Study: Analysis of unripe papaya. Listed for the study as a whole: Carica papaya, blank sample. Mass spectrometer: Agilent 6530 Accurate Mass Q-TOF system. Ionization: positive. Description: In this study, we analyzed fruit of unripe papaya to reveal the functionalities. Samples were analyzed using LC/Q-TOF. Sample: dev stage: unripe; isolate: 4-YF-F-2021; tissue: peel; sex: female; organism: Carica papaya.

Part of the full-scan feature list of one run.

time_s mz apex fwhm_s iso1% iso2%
1815 158.968 1.5e3 7 - -
1815 158.079 1.6e3 2 - -
1817 440.358 1.5e3 14 - -
1818 599.440 1.3e3 2 - -
1818 182.969 1.5e3 4 - -
1820 484.384 1.7e3 21 - -
1820 599.434 1.4e3 7 - -
1820 59.059 2.1e3 64 - -
1821 528.408 2.0e3 10 - -
1821 274.273 1.2e3 12 - -
1821 158.153 1.2e3 23 - -
1822 163.131 1.8e3 33 - -
1824 182.965 1.3e3 1 - -
1824 218.210 1.2e3 13 - -
1825 694.141 1.6e3 20 - -
1825 59.057 1.5e3 2 - -
1826 555.410 1.6e3 6 - -
1827 182.968 1.4e3 3 - -
1828 158.968 1.6e3 3 - -
1829 924.015 2.4e3 20 - -
1830 239.131 2.9e3 1 - -
1830 182.965 1.3e3 3 - -
1830 163.132 1.8e3 5 - -
1830 630.477 1.7e3 16 - -
1830 226.213 1.3e3 3 - -
1832 408.307 1.5e3 14 - -
1833 511.382 2.4e3 7 - -
1833 530.416 2.3e3 5 - -
1833 586.450 1.9e3 25 - -
1834 396.331 1.9e3 16 - -
1835 182.968 1.7e3 3 - -
1835 130.160 1.4e3 1 - -
1835 402.356 2.5e3 6 - -
1836 267.168 1.3e3 2 - -
1836 924.016 2.1e3 3 - -
1836 163.131 1.9e3 18 - -
1837 230.248 1.3e3 5 - -
1838 467.357 2.8e3 7 38 -
1838 279.231 1.6e3 6 - -
1838 158.968 1.4e3 13 - -
1838 274.273 1.4e3 9 - -
1839 158.152 1.3e3 19 - -
1839 542.426 1.8e3 8 - -
1840 498.398 1.4e3 6 - -
1840 308.279 1.3e3 8 - -
1840 228.197 2.0e3 5 - -
1841 408.308 1.4e3 21 - -
1842 291.251 1.2e3 2 - -
1842 542.425 2.2e3 21 - -
1843 498.402 1.5e3 3 - -
1844 228.194 1.7e3 4 - -
1845 228.196 1.8e3 13 - -
1846 924.013 2.5e3 17 - -
1846 748.038 1.2e3 21 - -
1847 274.271 1.3e3 5 - -
1847 230.247 1.5e3 14 - -
1848 239.129 2.9e3 30 - -
1848 182.965 1.7e3 8 - -
1850 231.197 1.4e3 5 - -
1851 401.287 1.7e3 3 - -
1851 694.141 1.6e3 21 - -
1852 185.096 1.8e3 7 - -
1852 380.310 1.6e3 7 - -
1852 401.292 1.2e3 3 - -
1853 441.358 1.7e3 2 - -
1853 230.249 1.6e3 2 - -
1855 454.373 2.1e3 11 - -
1855 158.967 1.4e3 29 - -
1856 529.415 1.2e3 9 - -
1856 182.965 1.4e3 4 - -
1857 498.399 2.6e3 24 - -
1858 357.264 1.2e3 4 - -
1858 313.234 1.7e3 6 - -
1858 924.014 2.0e3 21 - -
1859 185.097 1.9e3 3 - -
1859 454.372 2.9e3 22 - -
1860 182.966 1.3e3 2 - -
1860 274.273 1.3e3 8 - -
1861 313.236 1.8e3 3 - -
1861 230.247 1.6e3 6 - -
1861 185.094 1.4e3 4 - -
1861 441.359 1.4e3 11 - -
1863 269.209 2.8e3 6 - -
1863 185.098 1.4e3 3 - -
1864 248.230 2.2e3 5 - -
1864 107.071 1.6e3 6 - -
1865 158.081 1.7e3 63 - -
1865 353.310 1.3e3 8 - -
1867 182.965 1.3e3 5 - -
1867 660.488 1.5e3 71 - -
1867 193.147 1.3e3 3 - -
1870 372.345 1.3e3 6 - -
1870 230.246 1.8e3 8 - -
1871 182.964 1.3e3 2 - -
1871 688.518 1.2e3 9 - -
1872 102.090 1.3e3 5 - -
1873 272.258 2.7e3 6 - -
1873 230.247 1.6e3 11 - -
1874 228.196 1.9e3 19 - -
1874 103.956 1.3e3 44 - -
1875 235.168 1.2e3 4 - -
1875 498.396 1.5e3 22 - -
1876 694.143 1.4e3 10 - -
1876 397.334 1.2e3 14 - -
1876 295.226 1.2e3 3 - -
1877 305.275 1.2e3 1 - -
1877 408.308 1.2e3 3 - -
1877 411.354 1.2e3 4 - -
1877 748.038 1.2e3 11 - -
1878 322.292 1.2e3 2 - -
1879 349.294 1.7e3 19 - -
1880 185.095 2.0e3 15 - -
1882 218.211 1.2e3 17 - -
1883 322.293 2.4e3 24 - -
1884 454.372 1.9e3 17 - -
1884 688.519 1.2e3 18 - -
1884 247.226 1.8e3 13 - -
1884 228.196 1.7e3 9 - -
1884 163.129 1.3e3 4 - -
1884 366.320 2.7e3 27 - -
1884 158.968 1.2e3 6 - -
1885 352.305 2.6e3 31 - -
1885 285.333 2.5e3 9 - -
1886 410.344 2.0e3 2 - -
1886 158.964 1.3e3 3 - -
1886 408.309 1.6e3 8 - -
1887 182.963 1.3e3 3 - -
1888 158.967 1.4e3 4 - -
1888 305.269 2.1e3 25 - -
1888 230.247 1.8e3 26 - -
1888 163.130 1.8e3 11 - -
1889 760.460 1.4e3 7 - -
1890 408.307 1.5e3 3 - -
1890 291.250 1.4e3 4 - -
1891 410.347 2.1e3 15 - -
1891 185.094 1.8e3 12 - -
1892 644.492 1.7e3 24 - -
1893 182.968 1.4e3 1 - -
1893 295.226 2.0e3 4 - -
1894 694.141 1.5e3 21 - -
1894 185.094 1.7e3 1 - -
1894 308.277 1.5e3 2 - -
1894 716.433 1.3e3 5 56 -
1895 239.129 2.8e3 11 - -
1897 228.196 2.1e3 16 - -
1898 158.966 1.4e3 8 - -
1898 408.310 1.5e3 11 - -
1899 163.131 1.6e3 13 - -
1899 158.153 1.3e3 51 - -
1900 748.037 1.3e3 21 - -
1900 274.273 1.3e3 21 - -
1900 278.268 1.7e3 12 - -
1901 600.467 1.9e3 17 41 -
1901 308.279 1.7e3 6 - -
1901 672.408 1.2e3 6 - -
1901 291.252 1.3e3 7 - -
1902 247.228 1.3e3 15 - -
1902 410.345 1.6e3 10 - -
1902 158.966 1.2e3 15 - -
1902 185.093 1.6e3 2 - -
1903 408.308 1.4e3 9 - -
1904 274.272 1.6e3 4 - -
1905 278.267 1.3e3 10 - -
1905 295.226 1.3e3 5 - -
1905 364.287 1.2e3 4 - -
1906 694.142 1.7e3 10 - -
1906 600.466 1.9e3 4 - -
1907 366.320 1.2e3 6 - -
1908 308.277 1.5e3 5 - -
1908 277.181 1.4e3 4 - -
1909 102.089 1.2e3 13 - -
1909 304.298 1.2e3 11 - -
1909 185.099 1.6e3 1 - -
1910 748.037 1.4e3 15 - -
1911 185.094 1.9e3 3 - -
1911 600.465 1.5e3 4 - -
1912 408.308 1.5e3 12 - -
1912 102.089 1.3e3 8 - -
1912 239.129 3.0e3 17 - -
1913 556.440 2.7e3 35 - -
1913 228.195 1.7e3 8 - -
1913 366.319 1.2e3 3 - -
1913 185.097 1.7e3 2 - -
1913 182.966 1.5e3 4 - -
1913 218.210 1.4e3 15 - -
1914 410.345 1.4e3 15 - -
1914 314.339 1.3e3 4 - -
1914 185.093 1.6e3 3 - -
1915 274.274 1.5e3 15 - -
1916 343.153 1.7e3 2 - -
1916 185.101 1.4e3 2 - -
1917 352.305 2.6e3 54 - -
1917 291.252 1.3e3 11 - -
1918 600.466 1.4e3 27 - -
1919 748.035 1.2e3 4 - -
1919 247.226 1.2e3 6 - -
1919 343.154 1.8e3 3 - -
1920 163.130 1.8e3 22 - -
1920 218.211 1.6e3 5 - -
1920 158.967 1.4e3 7 - -
1920 193.143 1.2e3 4 - -
1920 158.153 1.4e3 19 - -
1920 182.965 1.3e3 5 - -
1921 343.150 1.3e3 2 - -
1922 694.140 1.8e3 15 - -
1923 259.190 3.0e3 5 - -
1923 335.278 1.2e3 5 - -
1924 103.955 1.3e3 49 - -
1924 218.209 1.3e3 2 - -
1925 158.965 1.2e3 10 - -
1925 291.252 1.2e3 6 - -
1926 297.082 1.8e3 6 - -
1926 308.281 1.4e3 5 - -
1926 389.113 1.5e3 5 - -
1927 343.152 2.8e3 8 - -
1927 335.274 1.3e3 2 - -
1927 365.137 2.3e3 8 - -
1927 371.101 2.0e3 7 - -
1927 389.109 1.6e3 4 - -
1927 512.414 2.9e3 36 - -
1928 360.181 1.3e3 5 - -
1929 182.964 1.4e3 11 - -
1930 185.096 1.9e3 2 - -
1931 335.276 1.2e3 3 - -
1932 291.252 1.2e3 13 - -
1933 182.964 1.5e3 3 - -
1933 284.330 1.9e3 12 - -
1933 327.382 2.4e3 5 - -
1933 261.241 1.6e3 23 - -
1935 694.141 1.5e3 17 - -
1935 424.360 2.0e3 4 - -
1935 158.964 1.3e3 2 - -
1936 158.152 1.4e3 29 - -
1936 158.079 1.7e3 2 - -
1936 261.238 1.4e3 3 - -
1937 308.277 1.4e3 1 - -
1937 616.467 1.2e3 2 - -
1938 158.964 1.3e3 4 - -
1939 308.281 1.6e3 4 - -
1939 102.089 1.4e3 23 - -
1940 378.247 1.3e3 3 - -
1940 361.221 2.4e3 5 - -
1940 228.197 2.0e3 30 - -
1941 383.204 2.1e3 5 - -
1942 182.962 1.3e3 2 - -
1942 308.277 1.4e3 3 - -
1942 335.277 1.2e3 10 - -
1942 616.462 1.6e3 42 - -
1943 427.377 1.6e3 9 - -
1944 163.131 2.0e3 18 - -
1944 678.476 1.3e3 10 - -
1945 660.481 1.2e3 2 - -
1945 340.393 1.5e3 4 - -
1945 284.330 2.1e3 34 - -
1945 247.227 1.3e3 27 - -
1947 193.143 1.2e3 16 - -
1947 182.965 1.3e3 3 - -
1947 572.435 2.1e3 74 - -
1947 291.249 1.4e3 5 - -
1948 748.037 1.4e3 21 - -
1948 228.221 2.1e3 3 - -
1948 924.015 2.3e3 21 - -
1949 308.280 1.3e3 3 - -
1949 694.140 1.6e3 21 - -
1949 634.451 1.5e3 8 - -
1950 218.211 1.4e3 21 - -
1950 408.312 1.2e3 3 - -
1951 158.965 1.4e3 21 - -
1951 408.310 1.6e3 21 - -
1952 158.081 2.0e3 80 - -
1952 228.194 2.0e3 3 - -
1952 182.962 1.5e3 9 - -
1952 230.247 2.1e3 67 - -
1952 291.253 1.2e3 5 - -
1953 226.178 1.4e3 6 - -
1953 102.089 1.3e3 11 - -
1954 185.095 2.0e3 16 - -
1954 273.184 2.6e3 6 - -
1954 556.436 1.2e3 7 - -
1954 335.279 1.2e3 9 - -
1954 600.455 1.2e3 5 - -
1956 326.377 1.2e3 7 - -
1956 163.133 1.5e3 2 - -
1956 247.229 1.2e3 4 - -
1957 430.388 2.8e3 5 - -
1957 308.278 1.7e3 2 - -
1958 284.331 1.6e3 3 - -
1958 291.250 1.4e3 2 - -
1958 228.197 1.7e3 4 - -
1958 512.414 1.6e3 15 - -
1959 427.376 1.3e3 28 - -
1959 182.962 1.2e3 4 - -
1959 150.027 2.5e3 6 - -
1960 590.424 1.5e3 12 - -
1960 424.282 1.2e3 9 - -
1961 163.130 1.6e3 9 - -
1961 556.435 1.4e3 11 - -
1961 321.163 1.2e3 2 - -
1961 102.088 1.4e3 2 - -
1962 230.249 1.8e3 2 - -
1964 163.130 1.7e3 17 - -
1965 102.085 1.3e3 3 - -
1965 141.957 1.2e3 19 - -
1965 274.273 1.7e3 21 - -
1966 193.144 1.2e3 18 - -
1966 182.962 1.2e3 3 - -
1966 226.179 1.2e3 2 - -
1967 158.081 2.1e3 45 - -
1967 185.098 1.9e3 2 - -
1967 322.171 1.3e3 6 - -
1967 546.400 1.6e3 11 - -
1967 335.277 1.3e3 6 - -
1968 102.088 1.4e3 2 - -
1969 614.481 1.2e3 28 - -
1969 924.018 1.9e3 3 - -
1970 616.463 1.7e3 14 - -
1970 408.309 1.4e3 3 - -
1970 380.335 2.7e3 22 - -
1970 363.309 1.5e3 14 - -
1970 512.408 1.4e3 3 - -
1971 158.966 1.4e3 4 - -
1971 308.282 1.3e3 3 - -
1972 115.078 1.2e3 3 - -
1972 218.211 1.3e3 8 - -
1972 694.141 2.0e3 21 - -
1973 340.392 1.6e3 18 - -
1973 182.963 1.2e3 25 - -
1973 247.226 1.2e3 8 - -
1974 502.372 1.5e3 7 - -
1974 239.130 3.0e3 3 - -
1974 158.966 1.3e3 3 - -
1974 246.242 1.3e3 2 - -
1976 335.278 1.3e3 3 - -
1976 512.406 1.2e3 5 - -
1976 230.249 1.8e3 1 - -
1976 102.089 1.3e3 18 - -
1977 228.197 1.9e3 15 - -
1977 336.311 1.2e3 4 - -
1978 158.965 1.4e3 11 - -
1980 284.330 1.6e3 12 - -
1980 291.250 1.2e3 22 - -
1981 261.240 1.2e3 10 - -
1981 616.463 1.6e3 27 - -
1981 279.159 2.8e3 22 - -
1982 308.279 1.6e3 25 - -
1982 321.167 1.2e3 5 - -
1983 274.272 1.8e3 16 - -
1983 468.375 1.6e3 4 - -
1983 304.298 1.3e3 23 - -
1984 570.453 1.7e3 9 - -
1984 205.084 1.3e3 8 - -
1984 360.360 1.8e3 5 - -
1985 528.408 1.7e3 1 - -
1985 193.143 1.3e3 8 - -
1986 468.383 1.3e3 6 - -
1986 400.377 2.3e3 6 - -
1986 157.063 1.3e3 1 - -
1987 218.211 1.5e3 4 - -
1987 336.308 1.6e3 11 - -
1988 408.310 1.6e3 16 - -
1988 748.038 1.5e3 21 - -
1989 424.357 1.7e3 12 - -
1989 353.139 1.3e3 6 - -
1989 688.518 1.5e3 7 - -
1989 570.457 1.4e3 5 - -
1990 614.479 1.2e3 5 - -
1990 218.210 1.4e3 4 - -
1990 924.017 2.0e3 9 - -
1990 163.128 1.6e3 3 - -
1990 366.307 1.4e3 5 - -
1991 319.283 2.0e3 21 - -
1991 336.311 1.7e3 2 - -
1991 570.455 1.4e3 13 - -
1992 336.308 1.7e3 14 - -
1992 468.383 1.3e3 1 - -
1992 427.377 1.3e3 8 - -
1993 102.089 1.3e3 3 - -
1993 228.200 1.7e3 6 - -
1993 158.153 1.6e3 52 - -
1993 526.429 1.3e3 12 - -
1994 230.247 2.5e3 31 - -
1994 163.131 1.7e3 15 - -
1995 185.093 2.2e3 2 - -
1995 424.341 1.9e3 6 - -
1995 254.246 1.6e3 6 - -
1995 291.251 1.2e3 5 - -
1995 218.212 1.4e3 1 - -
1995 408.310 1.5e3 9 - -
1996 427.375 1.6e3 6 - -
1997 352.306 2.2e3 79 - -
1997 193.146 1.3e3 2 - -
1997 102.085 1.2e3 3 - -
1998 644.493 2.3e3 7 36 -
1998 380.334 1.5e3 11 - -
1998 424.351 1.9e3 10 - -
1998 228.200 1.8e3 4 - -
1999 193.144 1.3e3 12 - -
1999 228.196 1.6e3 4 - -
1999 528.411 2.2e3 17 - -
1999 185.095 2.2e3 10 - -
